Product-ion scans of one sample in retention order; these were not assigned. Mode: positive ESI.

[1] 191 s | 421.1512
Large (>40%): 149.0592	211.0968	421.1536
Medium (10-40%): 105.0342	229.0758	247.0859
Small (<10%): 79.9312	98.9870	150.0595	151.0684	167.0732	181.0550	204.0750	211.0530	212.1075	217.0751	233.0790	250.1845	267.0559	383.1245	400.0262	419.1395

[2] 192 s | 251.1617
Large (>40%): 251.1613
Small (<10%): 97.1015	105.0340	108.9779	133.1007	141.1274	143.0721	147.1181	149.0543	155.0655	163.0044	164.0231	166.0494	173.0602	173.0888	177.1091	179.1049	181.9198	202.1003	209.0674	233.0927	247.0917

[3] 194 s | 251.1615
Large (>40%): 251.1588
Small (<10%): 95.0482	115.9474	127.1064	141.0390	151.1077	161.0924	173.1302	177.1264	178.9981	191.0665	191.1461	203.0667	215.0902	217.0704	217.1969	241.0724	247.0825

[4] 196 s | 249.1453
Large (>40%): 249.1456
Small (<10%): 95.0856	99.0427	111.0803	120.0861	123.0381	143.0309	189.1158	190.9713	191.0609	193.0788	195.0914	223.0544	228.0576	231.0512

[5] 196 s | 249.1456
Large (>40%): 249.1457
Small (<10%): 90.9770	95.0846	105.0338	108.0456	117.0707	121.0651	127.0721	140.1432	141.0189	150.9808	167.0775	179.0022	184.9776	189.1132	191.0601	197.0074	207.1217	216.1061	223.1661	240.0420	242.0909

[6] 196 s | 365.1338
Large (>40%): 365.1353
Small (<10%): 105.0338	121.0270	165.0839	167.0714	178.9984	197.0143	215.0221	223.0896	233.0396	249.1062	251.1274	267.0628	270.1110	282.0831	298.0911	308.0731	309.1691	347.1893	350.1735	362.1707	363.1820

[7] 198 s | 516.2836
Large (>40%): 211.1682	516.2855
Medium (10-40%): 127.0371	135.1166	193.1557
Small (<10%): 103.0392	109.0994	145.0485	151.1464	165.1613	175.1471	191.1431	194.1616	212.1745	232.1273	233.0789	276.1552	505.2871	505.7969	513.2764	513.8090	514.2776

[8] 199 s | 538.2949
Large (>40%): 538.2997
Medium (10-40%): 535.2891
Small (<10%): 89.0597	133.0858	155.0979	166.0883	177.1114	188.1029	221.1369	232.1249	233.0748	251.0797	276.1522	277.1124	325.1206	339.1223	527.3073	527.8239	528.3059	535.8101	536.1467	536.2919

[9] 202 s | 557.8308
Large (>40%): 89.0600	133.0858	177.1137	549.3222	557.8362
Medium (10-40%): 90.0633	166.0889	188.1035	210.1200	265.1598	276.1546	278.0934	284.1391	337.1021	487.6785	546.8533	547.3431	547.8425	549.8221	550.3272	555.1831	556.2752

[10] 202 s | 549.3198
Large (>40%): 337.1045
Medium (10-40%): 89.0595	133.0849	233.0784	338.1052
Small (<10%): 144.0774	166.0914	175.0975	177.1093	188.1011	210.1166	232.1277	254.1391	339.1110

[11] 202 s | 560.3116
Large (>40%): 560.3106
Medium (10-40%): 89.0602	337.1040
Small (<10%): 133.0855	153.0885	177.1120	188.0991	207.0528	210.1224	232.1290	276.1604	277.0958	283.1159	305.1132	349.1979	351.1760	549.3270	549.8278	557.3018	557.8209	558.2971	558.3368

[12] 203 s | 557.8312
Large (>40%): 133.0869	233.0765	549.8202	557.8235
Medium (10-40%): 87.0429	89.0592	177.1087	188.1009	197.0202	210.1143	254.1440	267.9181	296.1874	339.0509	347.0207	347.1388	351.2212	367.1346	531.5514	538.3280	549.3159	550.3206

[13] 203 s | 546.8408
Large (>40%): 337.1042
Medium (10-40%): 233.0796	338.1076
Small (<10%): 87.0441	89.0588	133.0837	177.1139	338.0711	339.1082	544.2991	545.2793

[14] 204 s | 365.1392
Large (>40%): 365.1339
Small (<10%): 111.0821	149.0134	153.0630	155.1065	159.1139	176.0709	181.0508	193.1349	212.1767	243.0894	245.0481	247.1071	270.0782	314.1335	317.1186	329.1330	335.1869	338.1855	349.2046	352.1285	363.1750

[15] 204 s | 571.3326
Large (>40%): 89.0586	133.0855	177.1105	365.1347
Medium (10-40%): 102.0704	144.0742	155.0974	166.0911	184.0677	188.1051	210.1182	221.1380	243.0891	243.1545	245.0437	254.1457	549.3174	569.3147	571.3345
Small (<10%): 113.0636	363.1613	543.1971

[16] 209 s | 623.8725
Large (>40%): 89.0590	133.0850	309.1633	622.0274
Medium (10-40%): 124.0799	177.1069	232.1055	243.1591	253.1434	306.1528	308.1828	337.1000	340.9673	428.1609	434.0842	459.1832	460.0902	461.6642	590.2417	590.8669	612.8698	615.3583

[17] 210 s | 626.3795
Large (>40%): 89.0594	133.0852	177.1117
Medium (10-40%): 87.0414	89.0975	117.0964	131.0752	169.0958	175.0989	212.1310	221.1349	232.1401	233.0750	261.1130	265.1740	286.1619	287.1736	337.1008	430.1364	525.0791	623.8661	624.3666

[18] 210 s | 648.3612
Large (>40%): 337.1042
Medium (10-40%): 338.1059	648.3640
Small (<10%): 133.0848	177.1122	233.0821	254.1427	637.8743	645.8818	646.3820

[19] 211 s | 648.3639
Large (>40%): 337.1049
Medium (10-40%): 338.1075	648.3705
Small (<10%): 89.0584	133.0862	149.0582	177.1084	337.0602	637.8736

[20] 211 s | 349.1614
Large (>40%): 349.1656
Medium (10-40%): 133.0266	247.0831	265.1471	271.0828	340.1102
Small (<10%): 105.0336	106.0344	109.0624	123.0395	154.9972	171.1112	178.9881	207.0935	225.1094	227.0563	238.9966	257.1083	267.0930	293.1455	331.1924	347.0578

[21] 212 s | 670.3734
Large (>40%): 670.3783
Medium (10-40%): 166.0896	254.1493	667.8926
Small (<10%): 79.0558	81.0355	89.0584	117.0907	133.0851	144.0738	210.1190	303.1184	308.8729	331.1435	352.1862	616.5080	633.1450	646.0316	660.3951	667.3629	668.3835	668.4439

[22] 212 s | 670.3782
Large (>40%): 670.3768
Medium (10-40%): 177.1148	262.0848	667.3646	667.9010	668.3969
Small (<10%): 133.0881	150.0605	163.0721	221.1337	303.0995	311.1278	325.2008	337.1072	353.1890	357.0749	457.3245	511.5961	580.1671	584.1985	659.8757	667.3224

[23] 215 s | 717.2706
Large (>40%): 714.3986	714.9039
Medium (10-40%): 355.0925	403.1824	713.4326	715.4070	717.2671
Small (<10%): 81.0339	95.0490	132.0917	144.0861	181.0524	209.1186	217.0767	221.1145	224.8820	381.1113	398.1323	400.1725	447.0345	606.4937	608.6834

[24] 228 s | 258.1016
Large (>40%): 105.0323	163.0766	258.1007
Medium (10-40%): 133.0166	164.0779	179.0022	197.0099	215.0229	229.0884
Small (<10%): 116.0795	133.0988	144.9980	153.0914	160.9966	165.9894	181.1232	213.0899	214.9778	233.9283	237.0180	241.1040	255.0874

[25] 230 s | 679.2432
Large (>40%): 365.1351
Medium (10-40%): 337.1058	366.1382
Small (<10%): 199.0401	215.0252	227.1624	337.0659	338.1175	365.0692	367.1371	367.2158	677.3853

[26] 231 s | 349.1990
Large (>40%): 349.1944
Medium (10-40%): 149.1045	151.0984	161.0919	165.1205	181.0579	231.0511	330.6567
Small (<10%): 105.0720	133.0820	139.1124	149.0558	161.0611	173.1141	191.1086	210.9002	278.2261	289.1373	294.2215	310.0569	330.1564	333.3013

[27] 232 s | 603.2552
Large (>40%): 365.1345
Medium (10-40%): 261.1103	366.1435
Small (<10%): 160.9875	313.0978	363.1214	367.1519	493.8756	601.1815

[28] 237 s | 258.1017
Large (>40%): 258.1016
Medium (10-40%): 105.0327	163.0760	164.0793	179.0022	197.0125	197.0836	206.0883	215.0227
Small (<10%): 118.0940	160.9910	173.0469	177.0632	191.0592	198.0129	209.0699	214.9844	216.0248	218.0681	219.0138	233.0347	240.1270

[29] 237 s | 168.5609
Large (>40%): 105.0329	166.0551
Medium (10-40%): 157.0444
Small (<10%): 87.9540	88.8743	95.0490	106.0356	115.0039	127.0081	130.9993	133.0079	142.9615	148.0467	148.9903	149.0539	151.0247	152.0409	157.0004	157.1163	157.1763	157.8346	158.0551

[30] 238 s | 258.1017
Large (>40%): 215.0210	258.1010
Medium (10-40%): 105.0339	163.0755	179.0017	197.0114	197.0841	206.0886
Small (<10%): 106.0394	117.0908	145.0699	154.0772	157.0534	160.9907	164.0790	191.0584	209.0688	216.0254	233.0344	237.0427	239.1259	249.1079

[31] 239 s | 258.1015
Large (>40%): 258.1010
Medium (10-40%): 105.0323	160.9908	164.0798	179.0023	197.0126	197.0831	206.0882	215.0218
Small (<10%): 106.0353	117.0902	133.0173	145.0721	163.0747	165.0835	166.0571	191.0596	198.0158	209.0672	216.0258	240.1269	255.0563

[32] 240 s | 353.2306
Large (>40%): 353.2285
Medium (10-40%): 258.1021
Small (<10%): 95.0335	153.0577	155.1043	165.0824	197.0108	221.1270	223.0266	233.0754	236.0882	244.1002	245.1033	253.1027	258.0680	295.0893	296.0978	331.0661	337.1036	351.1196	351.1702	351.2189

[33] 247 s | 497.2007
Large (>40%): 259.0936	261.1090
Medium (10-40%): 260.0960	262.1124	497.1975
Small (<10%): 133.1039	377.1561	437.1784

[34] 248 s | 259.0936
Large (>40%): 259.0934
Small (<10%): 259.0196

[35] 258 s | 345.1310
Large (>40%): 163.0759	345.1280
Medium (10-40%): 105.0330	135.0443	149.0600	164.0787	179.0693	180.0679
Small (<10%): 119.0475	119.0796	134.9277	141.0068	150.0575	211.1292	213.1737	225.1146	249.1894	269.0674	286.0549	294.2228	311.1515	341.1565

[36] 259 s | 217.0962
Large (>40%): 217.0950
Medium (10-40%): 105.0332	156.9586	160.9912	204.0560
Small (<10%): 77.0370	97.9893	106.0512	116.9963	128.0383	146.0619	151.0190	156.0254	176.9818	179.0062	186.1115	193.0810	194.9826	195.0448	195.1179	197.0010	205.0609

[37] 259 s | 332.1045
Large (>40%): 149.0600	332.1081
Medium (10-40%): 140.0139	177.0286
Small (<10%): 105.0333	150.0639	195.0394	215.0235	294.2180	315.2680

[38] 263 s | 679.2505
Large (>40%): 365.1363
Medium (10-40%): 337.1061	338.1089	366.1408
Small (<10%): 95.0518	95.0769	152.0541	267.0532	322.1364	335.1937	337.0638	345.1870	363.1689	365.0522	365.2610	367.1328	374.2221	431.1680	458.2706	497.1148	510.1914	539.3945

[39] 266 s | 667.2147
Large (>40%): 337.1043	353.0998
Medium (10-40%): 354.1032
Small (<10%): 338.1082

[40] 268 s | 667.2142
Large (>40%): 337.1046	353.0987
Medium (10-40%): 338.1037	354.1019

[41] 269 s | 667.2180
Large (>40%): 337.1048	353.0986
Medium (10-40%): 354.1032
Small (<10%): 338.1119	355.0999

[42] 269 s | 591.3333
Large (>40%): 261.1109	353.0999	354.1021
Medium (10-40%): 337.1079	355.1107
Small (<10%): 164.1044	172.9540	195.1257	217.0861	259.0858	262.1075	265.1378	275.0910	281.1377	376.1419	415.1892	419.2248	451.6741	460.2578	481.3992	505.3204	556.3490

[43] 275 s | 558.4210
Large (>40%): 117.0906	337.1066	541.4049	558.4260
Medium (10-40%): 113.1010	175.1344	189.1131	240.9469	261.0929	262.1058	268.0587	291.2210	327.1307	347.2160	397.2268	401.0610	456.1900	461.2991	530.7402	537.8674	548.5121	555.2769

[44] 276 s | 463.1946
Large (>40%): 463.1927
Small (<10%): 94.0736	123.1169	179.1062	222.9976	223.1398	233.0800	239.1454	255.1581	261.1085	294.1315	296.0786	296.0978	302.0243	311.0591	347.1080	362.9987	372.1504	401.1862	403.3067	419.1696	442.2756

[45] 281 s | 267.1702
Large (>40%): 82.9885	155.0495	214.1325
Medium (10-40%): 81.0694	84.0540	85.0689	105.0295	127.0375	153.1259	155.0727	156.0508	161.9896	173.0965	209.1144	211.0906	211.1047	215.9866	221.1556	227.0778	237.0738	249.1402	264.1072

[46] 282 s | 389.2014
Large (>40%): 238.0965	266.1292
Medium (10-40%): 154.0002	210.0668	219.0571	349.1064
Small (<10%): 140.0026	142.9488	149.0087	159.0351	163.0083	182.0408	191.0397	201.0413	228.0990	237.0648	240.1002	267.1292	275.1360	299.0319	306.9962	307.9990

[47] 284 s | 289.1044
Large (>40%): 289.1021
Medium (10-40%): 99.0788	133.0932	159.0231	197.0058	265.0607	284.0742
Small (<10%): 99.0427	122.0490	149.0684	169.0865	190.9878	195.0908	213.0533	223.1931	233.0778	235.1041	241.1193	257.1218	270.1532	271.1233	281.1424

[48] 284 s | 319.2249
Large (>40%): 319.2214
Medium (10-40%): 105.0302	303.3379	317.1719
Small (<10%): 120.0811	121.1044	149.0592	149.0852	150.0917	151.0633	160.9907	163.0751	169.0830	171.0784	173.0584	233.0801	252.7386	277.1527	285.1828	289.1118	302.1105	303.1536

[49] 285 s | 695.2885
Large (>40%): 695.2925
Medium (10-40%): 118.0722	179.0222	253.1497	451.0449	469.0501	575.2651	576.2598	635.2636	636.2792
Small (<10%): 170.1120	172.9945	254.1582	311.0669	315.0829	331.0193	337.0925	341.2792	450.7339	509.2305	525.6941	637.2747

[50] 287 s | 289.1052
Large (>40%): 289.1037
Medium (10-40%): 167.0850	177.0208	215.1260	248.0979	280.1529
Small (<10%): 95.0811	133.0610	157.0966	191.0238	212.9871	215.0182	217.1874	228.8636	235.0869	260.1468	267.1381	286.9352

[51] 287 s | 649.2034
Large (>40%): 337.1055
Medium (10-40%): 335.0882	338.1050
Small (<10%): 336.0853

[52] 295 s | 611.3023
Large (>40%): 611.3018
Medium (10-40%): 149.0600	365.1311	423.2032
Small (<10%): 86.0972	111.0815	162.0735	166.1640	171.1069	193.0854	206.1730	247.1676	265.1329	295.1498	337.1006	366.1385	378.1419	403.2148	423.1687	437.1973	449.3326	458.7423

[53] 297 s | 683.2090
Large (>40%): 337.1024
Medium (10-40%): 217.0445	338.1085	365.1317	366.1385	369.0916	681.3465
Small (<10%): 218.0437	337.2332	367.1349	369.0578	370.0928	680.3472	680.4606	681.2897

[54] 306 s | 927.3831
Large (>40%): 923.0148	927.3832
Medium (10-40%): 867.3671	868.3730	924.0091
Small (<10%): 163.0790	165.0684	177.0886	305.1867	365.2108	366.2210	447.2208	567.2538	627.2860	678.9830	687.2979	747.3166	790.9973	807.3400	869.3766	922.7546	925.3709

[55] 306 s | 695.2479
Large (>40%): 381.1313
Medium (10-40%): 337.1062	382.1360
Small (<10%): 383.1414	389.1978	534.2472

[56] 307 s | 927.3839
Large (>40%): 927.3814
Medium (10-40%): 867.3679	923.0104	924.0118
Small (<10%): 128.0623	183.1180	195.1195	219.1157	247.9354	306.1944	365.2046	425.2425	567.2518	627.2828	628.3030	678.9710	687.2844	747.3293	790.9850	807.3472	808.3432	868.3685

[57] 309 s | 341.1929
Large (>40%): 163.0747	341.1919
Medium (10-40%): 105.0324	339.1081
Small (<10%): 121.0262	132.1007	149.0605	149.0918	149.1113	171.1008	191.1032	199.1534	252.0275	269.1337	279.2323	303.0737	305.2190	309.0331	312.9963	320.1011	323.1257	325.2339

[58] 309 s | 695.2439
Large (>40%): 381.1306
Medium (10-40%): 337.1040	382.1348
Small (<10%): 338.1072	381.0726	383.1360

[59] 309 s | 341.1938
Large (>40%): 163.0744	341.1920
Medium (10-40%): 339.1090
Small (<10%): 85.0682	95.0839	99.0624	105.0306	137.0995	149.1006	164.0755	174.9968	184.2133	195.1400	207.0159	207.1512	207.2492	228.1119	285.1324	333.7971	338.0983	339.1786	339.2518

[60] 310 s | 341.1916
Large (>40%): 163.0748	341.1921
Medium (10-40%): 339.1110
Small (<10%): 97.1045	105.0343	109.0337	125.0533	132.1607	133.1006	155.0090	161.0533	181.0812	209.1534	221.1116	231.0652	241.1363	245.0740	263.0765	272.1732	290.1819	291.1143	338.1377

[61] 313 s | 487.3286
Large (>40%): 487.3250
Medium (10-40%): 190.9652
Small (<10%): 99.0799	107.0495	128.0637	149.0919	163.0775	208.1799	216.8847	234.0780	240.1686	275.1111	279.1986	281.2193	307.1407	329.1532	369.1967	429.1729	438.2635	468.3602	471.2771	485.3416

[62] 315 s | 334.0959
Large (>40%): 149.0593
Medium (10-40%): 105.0331	150.0630	334.0964
Small (<10%): 215.0227

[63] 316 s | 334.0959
Large (>40%): 149.0591
Medium (10-40%): 105.0334	150.0625	334.0966

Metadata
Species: Homo sapiens
Acquired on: maXis
Material: feces
Data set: Danone fermentation study
